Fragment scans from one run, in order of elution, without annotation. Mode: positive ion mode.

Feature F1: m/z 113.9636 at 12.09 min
55.0545 = 3 / 68.0496 = 3 / 71.0291 = 23 / 72.0808 = 12 / 72.9372 = 88 / 73.0468 = 26 / 79.0210 = 3 / 80.0344 = 10 / 86.0602 = 2 / 90.9477 = 55 / 91.0011 = 6 / 91.0573 = 100 / 92.0526 = 3 / 93.0366 = 2 / 108.9582 = 15 / 113.9636 = 10

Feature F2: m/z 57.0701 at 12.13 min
53.0025 = 100

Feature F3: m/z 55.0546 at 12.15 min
51.5840 = 1 / 53.0026 = 16 / 53.0389 = 36 / 55.0546 = 100

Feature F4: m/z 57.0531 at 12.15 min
53.0026 = 1 / 57.0531 = 100

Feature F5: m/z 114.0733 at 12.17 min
55.0545 = 3 / 68.0495 = 4 / 71.0291 = 22 / 72.0807 = 14 / 72.9371 = 90 / 73.0468 = 25 / 80.0343 = 8 / 86.0599 = 3 / 90.9476 = 59 / 91.0006 = 4 / 91.0573 = 100 / 93.0364 = 3 / 108.9582 = 15

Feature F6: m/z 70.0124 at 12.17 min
51.9994 = 3 / 53.7909 = 3 / 56.9651 = 100 / 63.2462 = 3 / 67.5100 = 26

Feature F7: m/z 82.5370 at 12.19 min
53.0025 = 5 / 55.0545 = 29 / 56.9650 = 8 / 58.9980 = 11 / 59.0493 = 3 / 59.0875 = 2 / 60.0217 = 6 / 61.0652 = 3 / 62.0240 = 3 / 69.0267 = 5 / 71.0291 = 100 / 73.0649 = 3 / 77.0083 = 13 / 80.0343 = 45 / 80.0575 = 4

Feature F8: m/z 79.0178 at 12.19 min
50.0155 = 4 / 51.0233 = 4 / 52.0186 = 3 / 52.0311 = 21 / 53.0026 = 100 / 53.0389 = 3 / 53.9977 = 3 / 54.0103 = 4 / 55.0182 = 35 / 56.9651 = 33 / 60.0208 = 2 / 64.0184 = 3 / 67.5100 = 6 / 71.0127 = 6 / 76.5151 = 8

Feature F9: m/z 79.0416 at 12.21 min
50.0155 = 2 / 51.0233 = 1 / 52.0186 = 1 / 52.0312 = 10 / 53.0026 = 51 / 53.0389 = 1 / 53.9978 = 2 / 54.0104 = 3 / 55.0182 = 18 / 56.9651 = 15 / 64.0183 = 1 / 67.5099 = 4 / 71.0127 = 2 / 73.0285 = 1 / 76.5152 = 3 / 79.0417 = 100

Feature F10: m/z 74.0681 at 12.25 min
56.0499 = 21 / 56.0579 = 100 / 57.0337 = 10 / 59.5213 = 20 / 60.0217 = 5 / 68.5265 = 21 / 71.0292 = 13 / 72.0283 = 5 / 74.0680 = 23

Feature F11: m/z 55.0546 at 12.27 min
51.0232 = 1 / 53.0025 = 17 / 53.0389 = 36 / 55.0545 = 100

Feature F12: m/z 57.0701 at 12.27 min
53.0026 = 100

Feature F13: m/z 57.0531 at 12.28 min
53.0027 = 1 / 57.0531 = 100

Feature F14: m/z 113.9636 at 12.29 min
55.0545 = 3 / 58.0653 = 2 / 68.0496 = 3 / 71.0292 = 20 / 72.0809 = 12 / 72.9372 = 81 / 73.0468 = 23 / 73.0648 = 3 / 80.0344 = 8 / 86.0600 = 3 / 90.9477 = 53 / 91.0011 = 5 / 91.0573 = 100 / 93.0368 = 3 / 108.9583 = 14 / 113.9636 = 10

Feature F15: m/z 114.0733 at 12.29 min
55.0545 = 3 / 68.0496 = 4 / 71.0292 = 38 / 72.0808 = 15 / 72.9371 = 84 / 73.0468 = 23 / 73.0648 = 3 / 80.0344 = 16 / 86.0599 = 3 / 90.9476 = 58 / 91.0010 = 4 / 91.0573 = 100 / 92.0524 = 3 / 100.0244 = 2 / 108.9582 = 13

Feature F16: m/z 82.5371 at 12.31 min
53.0026 = 6 / 55.0546 = 25 / 56.9651 = 8 / 58.9981 = 11 / 62.0236 = 3 / 71.0291 = 100 / 74.0962 = 3 / 77.0084 = 12 / 80.0343 = 49 / 80.0574 = 4

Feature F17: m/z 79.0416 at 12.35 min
50.0155 = 2 / 51.0233 = 1 / 52.0185 = 2 / 52.0311 = 9 / 53.0025 = 49 / 53.0390 = 1 / 53.9977 = 1 / 54.0103 = 2 / 55.0182 = 15 / 56.9650 = 13 / 58.5047 = 1 / 64.0184 = 1 / 67.5100 = 3 / 71.0128 = 3 / 76.5151 = 3 / 79.0416 = 100

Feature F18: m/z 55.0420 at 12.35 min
51.0233 = 4 / 53.0026 = 45 / 53.0389 = 98 / 55.0420 = 100

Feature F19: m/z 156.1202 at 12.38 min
72.9372 = 8 / 77.0417 = 8 / 90.9475 = 6 / 91.9482 = 5 / 93.0364 = 8 / 105.0730 = 100 / 113.9637 = 11 / 114.1276 = 13 / 114.8858 = 3 / 114.9646 = 7 / 121.0674 = 3 / 131.9743 = 7 / 132.9763 = 7 / 133.1043 = 32

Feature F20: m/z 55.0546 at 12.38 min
51.0231 = 1 / 53.0025 = 16 / 53.0389 = 39 / 55.0545 = 100

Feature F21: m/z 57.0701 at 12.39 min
53.0025 = 100

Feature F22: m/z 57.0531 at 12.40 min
53.0025 = 1 / 57.0531 = 100

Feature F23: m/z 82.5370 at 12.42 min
53.0025 = 5 / 55.0183 = 3 / 55.0545 = 31 / 56.9650 = 12 / 58.9980 = 11 / 60.0220 = 8 / 62.0234 = 3 / 69.0269 = 8 / 71.0291 = 100 / 73.0649 = 4 / 77.0083 = 15 / 80.0343 = 55 / 80.0573 = 4

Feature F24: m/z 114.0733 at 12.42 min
55.0545 = 3 / 62.0238 = 2 / 68.0496 = 4 / 71.0291 = 46 / 72.0808 = 16 / 72.9371 = 94 / 73.0468 = 27 / 80.0343 = 20 / 86.0602 = 2 / 90.9476 = 62 / 91.0011 = 5 / 91.0573 = 100 / 92.0522 = 6 / 93.0366 = 2 / 108.9582 = 14

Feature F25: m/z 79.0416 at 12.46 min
50.0154 = 2 / 51.0233 = 2 / 52.0311 = 10 / 53.0025 = 47 / 53.0388 = 2 / 53.9978 = 1 / 54.0103 = 3 / 55.0182 = 17 / 56.9651 = 13 / 64.0183 = 1 / 67.5100 = 3 / 71.0127 = 2 / 76.5151 = 3 / 79.0416 = 100

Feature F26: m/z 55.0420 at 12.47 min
51.0233 = 3 / 53.0025 = 42 / 53.0389 = 94 / 55.0420 = 100

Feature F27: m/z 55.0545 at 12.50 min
51.0232 = 2 / 53.0025 = 15 / 53.0389 = 36 / 55.0545 = 100

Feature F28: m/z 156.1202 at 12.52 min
53.0715 = 3 / 72.9371 = 7 / 73.9376 = 4 / 75.0260 = 3 / 77.0415 = 8 / 87.0624 = 3 / 90.9477 = 6 / 93.0365 = 4 / 105.0730 = 100 / 113.9635 = 10 / 114.9655 = 9 / 121.0675 = 3 / 123.0840 = 6 / 131.9743 = 5 / 132.9758 = 7 / 133.1042 = 38

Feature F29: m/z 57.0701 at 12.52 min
53.0026 = 100

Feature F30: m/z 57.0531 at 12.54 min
53.0025 = 1 / 57.0531 = 100

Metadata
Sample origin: Homo sapiens
Run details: method: LC-MS/MS positive, data-dependent MS2 setting IE0; material: serum
Title: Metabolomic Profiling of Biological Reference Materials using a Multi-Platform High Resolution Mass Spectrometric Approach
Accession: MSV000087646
